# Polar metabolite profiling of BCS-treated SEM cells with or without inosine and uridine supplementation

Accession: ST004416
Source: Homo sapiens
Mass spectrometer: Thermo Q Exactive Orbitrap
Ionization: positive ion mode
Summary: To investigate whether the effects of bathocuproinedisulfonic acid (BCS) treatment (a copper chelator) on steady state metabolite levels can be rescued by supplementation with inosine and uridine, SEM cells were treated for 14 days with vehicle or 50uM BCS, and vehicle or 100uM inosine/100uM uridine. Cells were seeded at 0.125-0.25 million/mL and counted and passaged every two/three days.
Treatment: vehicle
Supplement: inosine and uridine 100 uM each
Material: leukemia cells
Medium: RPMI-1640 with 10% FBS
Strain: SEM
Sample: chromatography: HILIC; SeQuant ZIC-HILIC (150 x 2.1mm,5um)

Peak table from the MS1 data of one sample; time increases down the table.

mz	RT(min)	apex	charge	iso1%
303.082	10.79	5.6e5	-	-
185.092	10.79	5.2e5	-	-
306.081	10.79	5.2e5	-	-
415.028	10.79	4.9e5	-	-
333.086	10.79	4.9e5	-	-
206.066	10.79	4.4e5	-	-
184.082	10.79	4.4e5	-	-
263.087	10.79	4.3e5	-	-
214.071	10.79	3.6e5	-	-
242.066	10.79	3.2e5	-	-
354.336	10.79	2.9e5	-	-
195.076	10.79	2.8e5	-	-
203.066	10.79	2.7e5	-	-
204.087	10.79	2.7e5	-	-
454.119	10.79	2.6e5	-	-
206.055	10.79	2.5e5	-	-
412.389	10.79	2.2e5	-	-
280.101	10.79	1.7e5	-	-
354.083	10.79	1.3e5	-	-
560.126	10.79	1.3e5	-	-
208.170	10.79	1.1e5	-	-
300.201	10.79	1.1e5	-	-
265.112	10.79	9.7e4	-	-
212.106	10.79	9.6e4	-	-
383.093	10.79	9.4e4	-	-
103.058	10.79	9.3e4	-	-
95.060	10.79	8.5e4	-	-
400.305	10.79	7.7e4	-	-
141.066	10.79	7.5e4	-	-
458.307	10.79	7.3e4	-	-
359.039	10.79	7.1e4	-	-
445.110	10.81	1.1e5	-	-
340.079	10.81	1.0e5	-	-
146.165	10.81	7.9e4	-	-
401.070	10.81	6.1e4	-	-
447.074	10.83	8.8e4	-	-
455.021	10.83	7.1e4	-	-
493.080	10.83	6.5e4	-	-
238.038	10.85	1.6e5	-	-
444.079	10.85	1.3e5	-	-
214.032	10.85	8.3e4	-	-
472.048	10.85	8.2e4	-	-
291.082	10.85	7.1e4	-	-
162.040	10.85	5.1e4	-	-
161.096	10.85	4.8e4	-	-
427.100	10.87	2.7e5	-	-
432.055	10.87	1.7e5	-	-
230.027	10.87	1.4e5	-	-
426.104	10.87	8.7e4	-	-
236.057	10.87	7.1e4	-	-
458.113	10.87	5.7e4	-	-
438.095	10.87	5.6e4	-	-
291.032	10.89	3.3e5	-	-
746.098	10.89	2.9e5	1	27
392.062	10.89	1.2e5	-	-
152.071	10.89	6.5e4	-	-
525.089	10.89	6.0e4	-	-
264.054	10.89	5.8e4	-	-
478.088	10.89	5.7e4	-	-
364.098	10.91	5.6e5	-	-
338.071	10.91	2.7e5	-	-
303.032	10.91	2.4e5	-	-
450.066	10.91	1.6e5	-	-
740.010	10.91	1.4e5	1	36
449.034	10.91	1.3e5	-	-
359.058	10.91	1.0e5	-	-
529.081	10.91	8.7e4	-	-
349.016	10.91	8.2e4	-	-
140.034	10.91	7.2e4	-	-
246.001	10.91	6.4e4	-	-
485.013	10.91	5.7e4	-	-
228.232	10.91	5.7e4	-	-
332.045	10.91	5.2e4	-	-
174.998	10.93	1.4e5	-	-
761.991	10.93	8.0e4	-	-
360.053	10.93	6.7e4	-	-
417.064	10.93	6.5e4	-	-
337.000	10.93	5.2e4	-	-
157.170	10.93	4.9e4	-	-
433.095	10.93	4.5e4	-	-
477.085	10.95	2.6e5	-	-
233.027	10.95	2.3e5	-	-
165.132	10.95	1.1e5	-	-
263.050	10.95	9.4e4	-	-
247.045	10.95	8.5e4	-	-
255.009	10.95	7.1e4	-	-
193.008	10.95	6.5e4	-	-
426.124	10.95	6.2e4	-	-
233.066	10.95	5.7e4	-	-
186.124	10.95	4.4e4	-	-
211.019	10.97	1.0e5	-	-
407.081	10.97	6.5e4	-	-
328.109	10.97	5.5e4	-	-
246.061	10.97	5.4e4	-	-
790.622	10.97	4.9e4	-	-
225.072	10.99	4.0e5	-	-
141.066	10.99	5.3e4	-	-
502.244	10.99	5.0e4	-	-
307.077	11.01	6.2e5	-	-
190.035	11.01	4.8e5	-	-
229.045	11.01	2.0e5	-	-
507.098	11.01	1.4e5	-	-
345.042	11.01	9.8e4	-	-
200.041	11.01	5.6e4	-	-
130.086	11.01	4.8e4	-	-
340.348	11.01	4.8e4	-	-
170.093	11.03	8.7e5	1	9
231.061	11.03	1.2e5	-	-
400.088	11.03	1.2e5	-	-
115.964	11.03	9.2e4	-	-
620.169	11.03	8.1e4	-	-
570.457	11.03	5.7e4	-	-
144.029	11.03	5.6e4	-	-
212.087	11.03	5.0e4	-	-
195.025	11.05	4.5e5	1	10
156.991	11.05	2.4e5	-	-
175.144	11.05	1.3e5	-	-
388.048	11.05	1.2e5	-	-
172.024	11.05	1.2e5	-	-
270.002	11.05	1.2e5	-	-
158.986	11.05	1.0e5	-	-
157.989	11.05	9.6e4	-	-
124.041	11.05	8.6e4	-	-
675.084	11.05	5.9e4	-	-
506.257	11.05	5.2e4	-	-
164.067	11.06	3.7e5	-	-
228.975	11.06	1.9e5	-	-
310.087	11.06	9.1e4	-	-
495.096	11.06	6.8e4	-	-
166.065	11.06	5.7e4	-	-
139.988	11.06	4.9e4	-	-
619.166	11.08	3.4e5	-	-
125.038	11.08	1.1e5	-	-
613.158	11.08	9.3e4	-	-
230.971	11.08	8.1e4	-	-
286.055	11.08	7.8e4	-	-
158.081	11.08	4.9e4	-	-
489.966	11.08	4.6e4	-	-
236.052	11.10	1.3e5	-	-
264.047	11.10	1.1e5	-	-
82.014	11.10	1.0e5	-	-
590.090	11.10	9.0e4	-	-
117.114	11.10	5.1e4	-	-
337.076	11.10	4.8e4	-	-
270.060	11.12	6.1e4	-	-
467.997	11.14	9.0e4	-	-
155.082	11.14	5.5e4	-	-
168.066	11.14	5.2e4	-	-
101.060	11.14	4.5e4	-	-
248.076	11.18	2.2e5	-	-
455.021	11.18	9.2e4	-	-
189.196	11.18	5.2e4	-	-
458.114	11.18	4.6e4	-	-
100.039	11.18	4.5e4	-	-
449.090	11.18	4.5e4	-	-
245.077	11.20	3.2e5	-	-
249.071	11.20	3.0e5	-	-
340.028	11.20	2.7e5	-	-
409.077	11.20	2.4e5	-	-
228.232	11.20	5.8e4	-	-
164.921	11.20	5.5e4	-	-
130.123	11.20	5.4e4	-	-
410.073	11.22	8.9e5	1	16
263.087	11.22	7.3e5	1	10
427.087	11.22	5.6e5	-	-
203.150	11.22	5.3e5	1	9
433.039	11.22	3.7e5	1	15
411.113	11.22	1.3e5	-	-
432.043	11.22	9.3e4	-	-
409.098	11.22	6.3e4	-	-
360.113	11.22	5.5e4	-	-
391.087	11.22	5.4e4	-	-
322.017	11.22	4.9e4	-	-
560.126	11.22	4.9e4	-	-
159.157	11.22	4.7e4	-	-
259.022	11.22	4.4e4	-	-
231.097	11.24	1.2e5	-	-
141.066	11.24	5.0e4	-	-
227.128	11.24	4.6e4	-	-
376.087	11.26	5.3e4	-	-
274.055	11.28	1.1e5	-	-
458.307	11.28	6.1e4	-	-
175.148	11.28	6.0e4	-	-
154.086	11.28	5.6e4	-	-
435.219	11.28	5.3e4	-	-
532.132	11.28	4.9e4	-	-
752.513	11.28	4.7e4	-	-
312.092	11.30	4.2e5	1	14
183.029	11.30	2.0e5	-	-
333.022	11.30	7.5e4	-	-
219.050	11.30	6.5e4	-	-
165.018	11.30	5.1e4	-	-
277.055	11.32	2.1e5	-	-
184.082	11.32	1.2e5	-	-
716.982	11.32	8.4e4	-	-
568.095	11.32	6.9e4	-	-
212.106	11.32	5.7e4	-	-
368.315	11.32	4.7e4	-	-
170.081	11.32	4.7e4	-	-
160.097	11.34	6.9e4	-	-
287.039	11.34	6.8e4	-	-
299.039	11.34	5.9e4	-	-
118.065	11.34	5.7e4	-	-
364.098	11.36	7.1e5	1	15
289.980	11.36	1.0e5	-	-
486.109	11.36	1.0e5	-	-
366.085	11.36	6.2e4	-	-
216.020	11.36	4.9e4	-	-
618.323	11.38	1.8e5	-	-
790.621	11.38	5.0e4	-	-
134.118	11.38	4.7e4	-	-
200.128	11.38	4.5e4	-	-
523.972	11.40	7.0e5	1	22
317.049	11.40	6.3e5	1	13
506.960	11.40	3.7e5	-	-
444.031	11.40	2.9e5	-	-
297.056	11.40	2.5e5	1	23
990.916	11.40	2.2e5	1	37
256.030	11.40	2.1e5	-	-
528.941	11.40	1.6e5	-	-
564.998	11.40	1.4e5	-	-
184.067	11.40	1.4e5	-	-
698.971	11.40	1.3e5	-	-
569.954	11.40	1.1e5	-	-
968.944	11.40	7.9e4	-	-
985.971	11.40	7.2e4	-	-
371.315	11.40	7.2e4	-	-
621.441	11.40	6.7e4	-	-
147.080	11.40	5.9e4	-	-
247.088	11.40	5.4e4	-	-
349.040	11.40	5.4e4	-	-
72.044	11.40	5.2e4	-	-
389.032	11.42	6.1e5	1	12
356.082	11.42	2.1e5	-	-
97.029	11.42	1.9e5	-	-
97.027	11.42	1.7e5	-	-
524.956	11.42	1.4e5	-	-
428.384	11.42	1.1e5	-	-
331.007	11.42	1.0e5	-	-
621.938	11.42	1.0e5	-	-
291.976	11.42	5.9e4	-	-
237.196	11.42	5.7e4	-	-
422.035	11.42	5.4e4	-	-
452.103	11.42	5.2e4	-	-
681.482	11.42	5.0e4	-	-
732.552	11.42	5.0e4	-	-
215.016	11.44	6.1e5	-	-
528.927	11.44	1.8e5	-	-
405.007	11.44	1.4e5	-	-
617.697	11.44	1.4e5	-	-
269.029	11.44	1.2e5	-	-
370.097	11.44	9.2e4	-	-
522.932	11.44	7.6e4	-	-
214.099	11.44	6.8e4	-	-
516.120	11.44	5.0e4	-	-
256.227	11.44	4.9e4	-	-
184.067	11.46	1.2e5	-	-
410.374	11.46	1.1e5	-	-
561.968	11.46	5.8e4	-	-
352.087	11.48	1.0e5	-	-
417.970	11.48	9.9e4	-	-
257.077	11.48	5.3e4	-	-
358.368	11.48	5.1e4	-	-
204.087	11.48	4.7e4	-	-
335.060	11.50	8.5e4	-	-
171.077	11.50	6.5e4	-	-
401.071	11.50	6.3e4	-	-
566.925	11.50	5.8e4	-	-
439.939	11.50	5.2e4	-	-
206.066	11.50	4.6e4	-	-
357.042	11.52	2.2e5	-	-
363.067	11.52	1.3e5	-	-
212.087	11.52	5.5e4	-	-
139.018	11.52	4.8e4	-	-
368.315	11.52	4.5e4	-	-
269.211	11.54	5.0e4	-	-
606.085	11.56	1.3e5	-	-
449.337	11.56	8.2e4	-	-
537.192	11.56	5.1e4	-	-
345.042	11.56	5.1e4	-	-
438.221	11.56	4.8e4	-	-
450.066	11.58	5.3e4	-	-
502.244	11.58	4.7e4	-	-
242.211	11.58	4.5e4	-	-
400.305	11.60	6.3e4	-	-
524.125	11.60	4.9e4	-	-
241.155	11.62	4.6e4	-	-
182.081	11.62	4.4e4	-	-
618.198	11.64	3.0e5	-	-
341.003	11.64	7.2e4	-	-
161.165	11.64	4.9e4	-	-
617.947	11.66	3.5e5	-	-
618.073	11.66	3.3e5	-	-
322.992	11.66	8.1e4	-	-
506.257	11.66	5.8e4	-	-
112.087	11.66	5.2e4	-	-
167.034	11.66	5.0e4	-	-
432.056	11.66	4.8e4	-	-
240.152	11.66	4.5e4	-	-
112.049	11.68	7.1e4	-	-
440.103	11.68	5.7e4	-	-
423.077	11.68	5.1e4	-	-
256.263	11.68	4.6e4	-	-
227.128	11.68	4.5e4	-	-
398.995	11.70	1.6e5	-	-
247.045	11.70	5.6e4	-	-
251.047	11.70	5.2e4	-	-
378.066	11.72	6.5e5	-	-
488.125	11.72	6.5e4	-	-
271.006	11.74	3.3e5	-	-
381.082	11.74	7.4e4	-	-
560.126	11.74	6.1e4	-	-
342.043	11.74	6.0e4	-	-
603.928	11.74	4.6e4	-	-
383.022	11.75	6.2e5	1	15
320.061	11.75	2.7e5	-	-
507.963	11.75	1.5e5	-	-
369.249	11.75	1.1e5	-	-
618.448	11.75	1.0e5	-	-
184.082	11.75	9.1e4	-	-
212.106	11.75	5.1e4	-	-
505.960	11.77	9.1e5	-	-
249.024	11.77	7.1e5	1	8
382.078	11.77	2.7e5	-	-
405.044	11.77	2.4e5	-	-
286.980	11.77	1.6e5	-	-
379.070	11.77	9.1e4	-	-
365.051	11.77	5.5e4	-	-
340.348	11.77	5.1e4	-	-
417.065	11.77	4.9e4	-	-
387.034	11.77	4.8e4	-	-
399.092	11.79	2.6e5	-	-
705.939	11.79	2.4e5	-	-
546.988	11.79	2.3e5	-	-
705.795	11.79	1.2e5	-	-
522.988	11.79	8.5e4	-	-
292.988	11.79	7.2e4	-	-
280.100	11.79	4.9e4	-	-
112.051	11.81	1.0e5	-	-
404.048	11.81	7.4e4	-	-
185.129	11.81	7.0e4	-	-
448.233	11.81	5.3e4	-	-
359.059	11.81	5.1e4	-	-
828.591	11.81	4.8e4	-	-
468.098	11.81	4.6e4	-	-
315.033	11.81	4.5e4	-	-
527.941	11.83	1.1e5	-	-
400.305	11.83	6.3e4	-	-
516.120	11.83	5.5e4	-	-
621.192	11.83	5.5e4	-	-
455.021	11.83	5.4e4	-	-
172.116	11.83	5.0e4	-	-
181.991	11.83	5.0e4	-	-
404.103	11.83	4.8e4	-	-
432.043	11.83	4.8e4	-	-
271.227	11.83	4.6e4	-	-
827.922	11.85	7.9e4	-	-
286.249	11.85	7.7e4	-	-
418.961	11.85	4.8e4	-	-
374.093	11.85	4.6e4	-	-
706.654	11.87	9.9e4	-	-
215.081	11.87	9.9e4	-	-
396.394	11.87	8.9e4	-	-
427.026	11.87	8.9e4	-	-
206.055	11.89	2.6e5	-	-
463.071	11.89	9.9e4	-	-
304.023	11.91	1.3e5	-	-
423.017	11.91	1.1e5	-	-
988.113	11.91	6.5e4	-	-
218.988	11.91	6.3e4	-	-
988.313	11.91	6.1e4	-	-
233.027	11.91	5.8e4	-	-
370.097	11.91	4.6e4	-	-
706.225	11.93	2.9e5	-	-
302.243	11.93	1.2e5	-	-
345.051	11.93	1.0e5	-	-
429.025	11.93	5.9e4	-	-
404.025	11.93	4.9e4	-	-
823.762	11.95	1.7e5	-	-
823.595	11.95	1.5e5	3	81
327.032	11.95	6.7e4	-	-
154.086	11.95	4.7e4	-	-
447.347	11.95	4.5e4	-	-
407.043	11.97	9.2e5	1	13
424.102	11.97	4.1e5	1	18
435.076	11.97	8.4e4	-	-
480.098	11.99	2.7e5	1	21
706.368	11.99	2.1e5	-	-
321.045	11.99	1.8e5	-	-
485.054	11.99	1.1e5	-	-
367.050	11.99	1.1e5	-	-
343.027	11.99	8.7e4	-	-
542.117	11.99	4.7e4	-	-
287.039	11.99	4.5e4	-	-
243.965	12.01	4.4e5	1	9
189.160	12.01	3.1e5	1	12
706.082	12.01	2.7e5	-	-
284.991	12.01	1.1e5	-	-
823.428	12.01	1.1e5	-	-
259.939	12.01	6.9e4	-	-
